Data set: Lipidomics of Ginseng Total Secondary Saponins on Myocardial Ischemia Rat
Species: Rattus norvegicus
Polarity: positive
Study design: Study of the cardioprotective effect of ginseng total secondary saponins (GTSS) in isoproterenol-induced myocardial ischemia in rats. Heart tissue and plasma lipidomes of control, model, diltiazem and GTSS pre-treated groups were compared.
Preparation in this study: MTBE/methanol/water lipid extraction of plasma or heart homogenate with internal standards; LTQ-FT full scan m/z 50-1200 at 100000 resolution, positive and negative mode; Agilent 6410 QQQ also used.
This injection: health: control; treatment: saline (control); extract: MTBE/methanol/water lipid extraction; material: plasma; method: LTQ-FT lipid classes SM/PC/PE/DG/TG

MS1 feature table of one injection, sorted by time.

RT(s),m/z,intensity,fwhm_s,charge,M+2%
500,522.390,3.7e3,8,-,-
500,522.421,3.1e3,9,-,-
501,522.317,5.2e3,8,-,-
501,522.328,4.3e3,14,-,-
502,522.238,3.0e3,9,-,-
502,522.429,2.6e3,9,-,-
503,523.374,1.8e3,6,-,-
509,480.309,4.7e3,8,-,-
513,510.341,3.7e3,6,-,-
513,594.160,2.6e3,8,-,-
515,927.661,4.0e3,18,-,-
515,497.344,1.9e3,4,-,-
517,570.353,3.2e3,8,-,-
521,530.358,2.7e3,5,-,-
522,588.410,4.1e3,18,-,-
522,506.361,2.7e3,5,-,-
527,701.469,1.0e3,5,-,-
531,809.623,3.9e3,11,-,-
532,696.538,5.0e3,4,-,-
532,566.428,3.3e3,10,-,-
534,816.584,2.9e3,23,-,-
534,524.305,2.7e3,6,-,-
534,524.299,2.0e3,10,-,-
559,809.622,4.6e3,8,-,-
560,793.599,5.8e3,9,-,-
561,496.340,2.6e3,8,-,-
566,425.215,6.1e3,8,-,-
569,594.161,2.5e3,19,-,-
570,532.374,6.0e3,7,-,-
570,508.376,4.0e3,9,-,-
572,546.353,5.4e3,7,-,-
577,466.329,2.9e3,7,-,-
581,566.428,4.0e3,22,-,-
584,496.339,3.9e3,6,-,-
589,425.215,4.2e3,14,-,-
597,589.413,2.3e3,10,-,-
600,425.215,4.7e3,14,-,-
602,817.333,4.0e3,3,-,-
609,403.233,4.8e3,18,-,-
609,876.661,4.1e3,5,-,-
611,681.518,3.2e3,7,-,-
614,701.470,4.0e3,9,-,-
615,701.520,2.8e3,6,-,-
624,594.161,5.6e3,7,-,-
625,525.374,4.6e3,6,-,-
632,809.622,5.9e3,30,-,-
632,696.539,5.8e3,5,-,-
632,566.428,5.0e3,17,-,-
632,681.518,3.3e3,12,-,-
633,701.469,2.1e3,8,-,-
645,570.400,5.5e3,5,-,-
648,992.747,4.4e3,6,1,-
650,621.496,5.6e3,6,-,-
651,545.402,4.7e3,11,-,-
653,463.318,4.1e3,10,-,-
659,566.427,4.1e3,19,-,-
662,442.389,4.7e3,9,-,-
666,592.470,6.1e3,4,-,-
668,595.453,5.2e3,4,-,-
672,815.491,5.0e3,19,-,-
675,463.378,3.9e3,5,-,-
677,681.519,3.2e3,8,-,-
678,818.561,2.8e3,6,-,-
679,815.580,5.5e3,5,-,-
679,703.500,2.8e3,21,-,-
680,696.538,4.3e3,12,-,-
680,817.558,3.1e3,11,-,-
683,885.576,6.2e3,4,-,-
683,490.345,4.3e3,5,-,-
683,624.447,3.1e3,9,-,-
686,773.558,2.9e3,5,-,-
686,441.188,2.5e3,28,-,-
687,816.494,3.1e3,13,-,-
689,429.240,6.2e3,13,-,-
690,594.159,2.3e3,7,-,-
692,454.292,5.3e3,14,-,-
693,831.574,4.4e3,11,-,-
698,668.473,4.1e3,4,-,-
699,725.559,6.1e3,6,-,-
808,783.573,6.2e3,10,-,-
828,680.481,5.9e3,7,-,-
830,816.584,5.5e3,9,-,-
837,872.710,4.8e3,6,-,-
841,967.713,4.7e3,7,-,-
1011,921.774,5.7e3,9,-,-
1016,879.744,4.4e3,6,-,-
1038,848.769,5.5e3,7,-,-
1045,924.804,5.0e3,11,-,-
1051,681.519,4.3e3,8,-,-
1052,786.601,5.9e3,16,-,-
1054,850.788,5.1e3,6,-,-
1056,897.774,4.0e3,7,-,-
1057,1056.296,5.7e3,5,-,-
1058,696.537,5.1e3,10,-,-
1058,901.805,5.0e3,4,-,-
1058,717.467,4.4e3,5,-,-
1059,794.602,4.6e3,6,-,-
1081,782.569,6.1e3,17,-,-
1082,413.266,5.4e3,10,-,-
1085,916.869,5.5e3,13,-,-
1086,924.803,5.3e3,8,-,-
1090,848.771,5.0e3,12,-,-
1093,681.518,5.5e3,32,-,-
1094,900.803,5.3e3,10,-,-
1094,899.789,3.3e3,6,-,-
1095,810.625,4.3e3,17,-,-
1096,921.774,6.0e3,30,-,-
1096,894.754,3.5e3,9,-,-
1097,786.600,5.9e3,13,-,-
1097,923.790,4.2e3,13,-,-
1099,782.569,4.9e3,15,-,-
1102,794.602,5.3e3,6,-,-
1102,848.771,4.2e3,4,-,-
1105,878.855,5.5e3,7,-,-
1105,413.266,5.1e3,14,-,-
1111,960.852,5.7e3,9,-,-
1112,877.804,5.3e3,11,-,-
1115,998.911,6.0e3,10,-,-
1120,681.517,5.5e3,7,-,-
1120,703.500,5.2e3,17,-,-
1122,759.572,4.2e3,13,-,-
1123,900.801,5.1e3,9,-,-
1123,923.789,4.2e3,17,-,-
1131,696.538,5.8e3,20,-,-
1132,924.803,3.6e3,7,-,-
1135,848.770,4.7e3,19,-,-
1136,811.604,4.3e3,35,-,-
1137,1002.934,5.2e3,8,-,-
1145,921.774,4.4e3,32,-,-
1146,898.786,4.2e3,11,-,-
1149,877.805,4.0e3,13,-,-
1150,810.625,3.3e3,6,-,-
1157,475.326,4.4e3,5,-,-
1160,922.788,5.3e3,16,-,-
1162,681.518,4.7e3,14,-,-
1168,876.803,5.8e3,11,-,-
1172,803.543,6.2e3,14,-,-
1173,413.266,6.0e3,9,-,-
1173,810.625,3.5e3,15,-,-
1173,441.189,2.0e3,6,-,-
1174,811.604,5.0e3,40,-,-
1175,900.801,3.2e3,6,-,-
1176,896.770,4.7e3,15,-,-
1179,946.914,5.2e3,10,-,-
1179,679.489,2.8e3,12,-,-
1180,921.904,3.8e3,8,-,-
1183,894.884,4.8e3,10,-,-
1185,475.326,3.7e3,16,-,-
1188,703.500,3.9e3,23,-,-
1189,794.603,4.1e3,26,-,-
1194,413.266,5.6e3,30,-,-
1194,717.466,3.2e3,9,-,-
1196,782.569,4.4e3,17,-,-
1197,804.547,3.5e3,9,-,-
1198,898.787,4.4e3,15,-,-
1198,810.627,3.6e3,13,-,-
1201,877.806,3.3e3,13,-,-
1203,815.490,2.2e3,7,-,-
1208,413.266,3.8e3,6,-,-
1213,1068.992,3.5e3,6,-,-
1215,1044.980,4.6e3,13,-,-
1220,876.803,5.7e3,32,-,-
1220,426.218,2.1e3,4,-,-
1222,810.627,2.4e3,8,-,-
1226,413.266,5.9e3,13,-,-
1227,475.326,5.2e3,21,-,-
1229,679.489,2.5e3,22,-,-
1232,426.218,2.2e3,14,-,-
1234,454.293,2.9e3,20,-,-
1236,811.604,5.5e3,34,-,-
1238,922.788,4.3e3,30,-,-
1239,703.501,2.6e3,17,-,-
1245,441.189,2.0e3,7,-,-
1246,696.538,5.4e3,33,-,-
1248,810.626,3.2e3,17,-,-
1257,622.576,2.5e3,14,-,-
1259,815.491,2.9e3,20,-,-
1261,454.293,2.1e3,6,-,-
1262,786.600,4.9e3,67,-,-
1262,782.568,4.2e3,30,-,-
1264,896.771,4.3e3,36,-,-
1264,1097.023,4.0e3,19,-,-
1264,703.500,3.1e3,14,-,-
1264,441.188,2.1e3,6,-,-
1267,922.787,3.4e3,12,-,-
1268,876.803,4.0e3,30,-,-
1268,898.788,3.5e3,15,-,-
1268,589.413,3.5e3,13,-,-
1269,1098.025,2.8e3,6,-,-
1272,475.325,4.3e3,5,-,-
1275,810.627,4.8e3,11,-,-
1279,921.773,2.6e3,5,-,-
1290,426.218,3.0e3,10,-,-
1292,679.488,3.7e3,8,-,-
1293,1006.975,5.6e3,11,1,-
1293,622.577,3.2e3,4,-,-
1293,454.293,2.9e3,8,-,-
1295,804.547,3.1e3,7,-,-
1296,1060.012,2.9e3,11,-,-
1298,921.774,4.1e3,19,-,-
1300,696.538,4.8e3,27,-,-
1301,441.189,3.5e3,13,-,-
1301,897.773,2.8e3,17,-,-
1305,896.770,4.4e3,10,-,-
1306,703.500,2.8e3,9,-,-
1309,922.787,4.3e3,11,-,-
1312,898.787,3.5e3,35,-,-
1314,803.543,6.0e3,13,-,-
1315,567.431,2.7e3,22,-,-
1316,441.189,3.9e3,11,-,-
1316,429.240,2.7e3,10,-,-
1317,810.626,3.9e3,13,-,-
1318,1099.037,4.3e3,17,-,-
1320,815.490,3.9e3,21,-,-
1321,475.325,3.0e3,16,-,-
1322,921.773,3.1e3,5,-,-
1323,1073.023,5.6e3,13,-,-
1323,897.773,2.9e3,8,-,-
1324,1100.041,3.0e3,11,-,-
1325,679.489,2.7e3,16,-,-
1331,811.604,5.3e3,11,-,-
1335,426.218,3.2e3,10,-,-
1335,898.787,2.6e3,10,-,-
1335,806.568,2.5e3,14,-,-
1336,403.233,3.3e3,12,-,-
1338,454.293,3.8e3,16,-,-
1339,921.774,3.3e3,12,1,-
1340,429.240,3.1e3,21,-,-
1342,782.569,3.9e3,37,1,-
1347,804.546,4.0e3,57,-,-
1347,426.218,2.2e3,5,-,-
1348,441.189,3.8e3,21,-,-
1348,898.787,2.7e3,9,-,-
1351,815.492,3.4e3,25,-,-
1351,876.803,3.0e3,14,-,-
1355,429.240,3.3e3,19,-,-
1358,896.771,3.8e3,24,-,-
1360,426.218,3.1e3,6,-,-
1362,759.573,1.5e3,5,-,-
1365,403.233,3.8e3,10,-,-
1378,782.568,5.0e3,15,-,-
1378,429.240,2.6e3,11,-,-
1386,810.626,3.6e3,30,-,-
1393,703.500,2.8e3,9,-,-
1394,804.547,3.8e3,10,-,-
1394,441.189,2.5e3,7,-,-
1395,1075.038,5.0e3,17,-,-
1396,877.807,2.6e3,7,-,-
1402,815.492,2.1e3,7,-,-
1407,873.774,4.3e3,19,-,-
1408,922.786,3.4e3,16,-,-
1410,759.573,2.0e3,7,-,-
1411,679.490,1.8e3,8,-,-
1414,794.602,4.3e3,15,-,-
1414,804.546,3.4e3,21,-,-
1415,403.233,2.5e3,10,-,-
1418,898.788,2.3e3,8,-,-
1422,426.218,2.7e3,9,-,-
1425,429.240,2.8e3,14,-,-
1426,679.490,2.1e3,11,-,-
1427,787.605,2.7e3,12,-,-
1427,783.572,2.0e3,7,-,-
1430,594.160,1.7e3,4,-,-
1434,922.786,3.0e3,4,-,-
